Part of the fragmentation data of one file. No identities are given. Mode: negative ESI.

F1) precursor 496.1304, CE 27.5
61.988:1000
433.135:28

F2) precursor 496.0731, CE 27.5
59.014:24
61.988:595
107.014:25
109.030:22
121.030:26
151.004:130
163.004:37
178.999:69
227.035:23
243.030:70
245.046:20
255.030:217
256.033:20
271.024:396
272.029:49
283.024:20
300.027:831
301.035:755
302.038:72
433.077:1000
434.081:125

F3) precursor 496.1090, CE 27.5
61.988:1000

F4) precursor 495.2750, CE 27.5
59.014:29
61.988:33
83.050:12
391.265:7
495.275:1000

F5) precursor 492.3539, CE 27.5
61.988:1000

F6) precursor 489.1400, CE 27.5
59.014:155
61.988:65
71.014:149
89.024:84
93.035:156
101.025:62
117.035:115
119.050:869
145.030:497
161.025:82
161.061:51
163.040:615
175.040:63
177.056:152
205.051:56
210.069:150
211.076:961
212.080:71
237.092:58
239.108:188
283.097:64
489.147:1000

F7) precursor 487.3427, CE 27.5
59.014:51
60.993:5
73.029:11
365.284:20
366.290:5
381.281:6
383.295:5
409.274:26
410.278:8
421.312:10
427.285:178
428.289:31
443.353:51
444.357:8
469.330:6
487.349:1000

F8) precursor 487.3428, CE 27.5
59.014:41
60.993:18
71.050:15
72.993:32
97.066:18
391.301:22
405.316:42
407.334:43
423.330:24
425.345:46
427.282:79
437.307:19
439.322:20
441.337:90
442.342:16
451.321:73
452.325:15
453.337:393
454.341:73
469.333:117
470.336:24
487.347:1000

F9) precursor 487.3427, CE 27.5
427.282:5
487.343:1000

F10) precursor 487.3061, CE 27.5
59.014:179
60.993:16
73.030:35
327.269:15
365.284:73
381.279:23
409.275:102
410.277:20
427.285:621
428.288:97
487.304:1000

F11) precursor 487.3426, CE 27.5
487.342:1000

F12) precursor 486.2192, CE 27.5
61.988:1000

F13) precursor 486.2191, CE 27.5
61.988:1000

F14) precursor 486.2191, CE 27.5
61.988:1000

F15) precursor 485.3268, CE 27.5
69.308:16
485.327:1000

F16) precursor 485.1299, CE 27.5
59.014:193
61.988:136
71.014:106
89.025:75
93.035:46
101.025:83
123.009:77
124.017:198
125.025:655
129.056:88
134.038:95
149.996:305
160.017:98
161.025:97
168.007:689
169.014:83
175.040:115
191.056:58
193.050:57
309.119:520
331.066:80
485.123:1000

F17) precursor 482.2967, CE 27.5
61.988:1000
78.959:44
152.996:76
255.233:235

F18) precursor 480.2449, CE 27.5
59.014:22
61.988:1000

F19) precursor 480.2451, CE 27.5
61.988:1000

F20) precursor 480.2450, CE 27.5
61.988:1000
121.030:25

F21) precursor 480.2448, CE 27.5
61.988:1000

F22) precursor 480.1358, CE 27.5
61.988:1000

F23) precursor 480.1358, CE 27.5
61.988:1000

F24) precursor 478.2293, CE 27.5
59.014:36
61.988:1000

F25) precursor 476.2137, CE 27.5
59.014:47
61.988:1000
117.035:21
145.030:70

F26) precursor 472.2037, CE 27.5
59.014:78
61.988:1000
71.014:43
85.030:20
89.024:20
113.025:24
119.050:52
120.054:23
145.030:37
163.040:48
164.044:21
179.108:23
255.029:25
267.073:24
284.032:20
429.176:31

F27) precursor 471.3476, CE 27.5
57.034:9
59.014:7
61.988:10
97.066:9
125.097:39
187.098:22
221.191:11
265.182:9
283.192:12
409.311:6
411.252:5
427.328:8
437.306:6
439.322:14
441.302:15
451.320:8
453.292:5
469.332:13
471.352:1000

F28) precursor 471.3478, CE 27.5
471.348:1000

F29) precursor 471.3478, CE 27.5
423.327:6
471.348:1000

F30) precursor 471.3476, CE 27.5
471.348:1000

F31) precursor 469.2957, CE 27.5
61.988:7
405.276:5
469.292:1000

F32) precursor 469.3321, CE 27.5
425.344:8
469.332:1000

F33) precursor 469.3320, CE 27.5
57.034:15
425.343:13
469.335:1000

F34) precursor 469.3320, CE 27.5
355.265:5
469.332:1000

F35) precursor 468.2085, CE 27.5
59.014:24
61.988:1000

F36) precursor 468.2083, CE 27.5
59.014:23
61.988:1000

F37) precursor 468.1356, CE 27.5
59.014:46
61.988:1000

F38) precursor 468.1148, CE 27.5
61.988:1000

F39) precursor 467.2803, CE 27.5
61.988:8
69.980:10
403.264:5
467.280:1000

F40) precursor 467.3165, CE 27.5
59.014:5
61.988:13
421.314:11
467.318:1000

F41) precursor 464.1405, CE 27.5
61.988:1000

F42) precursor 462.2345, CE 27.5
61.988:1000

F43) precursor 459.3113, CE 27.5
59.014:108
151.113:27
321.221:27
381.244:39
399.253:160
399.291:1000
400.254:28
400.297:142

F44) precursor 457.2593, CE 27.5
59.014:227
61.988:16
73.029:42
335.239:36
351.233:24
379.227:93
380.232:15
397.237:640
398.241:91
439.322:14
457.255:1000

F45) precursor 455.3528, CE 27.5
455.353:1000

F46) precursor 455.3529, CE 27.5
69.395:16
455.353:1000

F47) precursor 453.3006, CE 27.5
59.014:7
61.988:11
407.293:10
453.298:1000

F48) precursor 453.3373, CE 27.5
70.002:8
453.337:1000

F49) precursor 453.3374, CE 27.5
59.014:110
61.988:303
69.032:69
84.021:69
87.040:83
191.144:90
407.332:97
441.337:1000
442.340:166

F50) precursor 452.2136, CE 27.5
59.014:24
61.988:1000

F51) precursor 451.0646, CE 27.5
78.959:25
85.030:49
93.035:24
96.960:112
96.970:26
135.045:30
173.046:47
179.035:34
191.056:1000
192.060:34
289.072:30
353.088:213
354.090:22

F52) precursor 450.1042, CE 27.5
59.014:48
61.988:1000

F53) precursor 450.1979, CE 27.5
59.014:44
61.988:1000

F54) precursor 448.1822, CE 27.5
59.014:72
61.988:1000

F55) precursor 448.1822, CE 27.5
59.014:44
61.988:1000
71.014:28
101.024:22
121.030:139
122.033:84
135.045:66
136.049:40
181.072:26
326.118:20

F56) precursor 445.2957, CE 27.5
57.034:38
59.014:529
60.993:57
61.988:180
71.014:42
73.030:119
89.025:38
137.097:73
285.221:34
307.207:77
323.237:50
367.228:157
383.296:383
384.299:57
385.238:1000
386.241:149
397.275:42
399.290:303
400.294:50
401.307:31
427.285:421
428.291:69

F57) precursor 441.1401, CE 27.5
59.014:215
71.014:140
89.025:129
101.024:87
113.025:58
117.035:55
119.050:448
121.030:43
133.066:191
134.038:50
145.030:360
147.045:58
160.017:173
161.061:406
163.040:544
175.040:212
177.056:188
205.051:412
235.061:112
265.071:167
295.104:606
441.136:1000

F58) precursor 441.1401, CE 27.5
59.014:394
71.014:224
89.025:210
93.035:105
101.024:164
117.035:153
119.050:372
133.066:149
134.038:97
137.025:131
145.030:806
160.017:195
161.061:321
163.040:522
175.040:185
177.056:187
193.050:134
205.051:367
235.061:303
265.071:277
295.105:759
441.137:1000

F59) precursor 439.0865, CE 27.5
78.959:414
96.960:205
96.970:1000
439.085:22

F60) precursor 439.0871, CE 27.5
78.959:464
96.960:338
96.970:1000
439.085:25

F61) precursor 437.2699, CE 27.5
59.014:14
61.989:20
191.108:6
399.409:5
437.269:1000

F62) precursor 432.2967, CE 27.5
59.014:39
61.988:1000

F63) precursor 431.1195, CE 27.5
59.014:48
107.014:32
121.030:75
125.025:28
135.009:27
151.004:36
166.027:208
167.035:59
169.066:40
185.061:33
187.040:26
213.055:41
227.035:85
229.050:23
255.030:111
256.033:63
257.045:39
283.025:45
284.029:144
285.040:1000
286.044:81
371.098:110
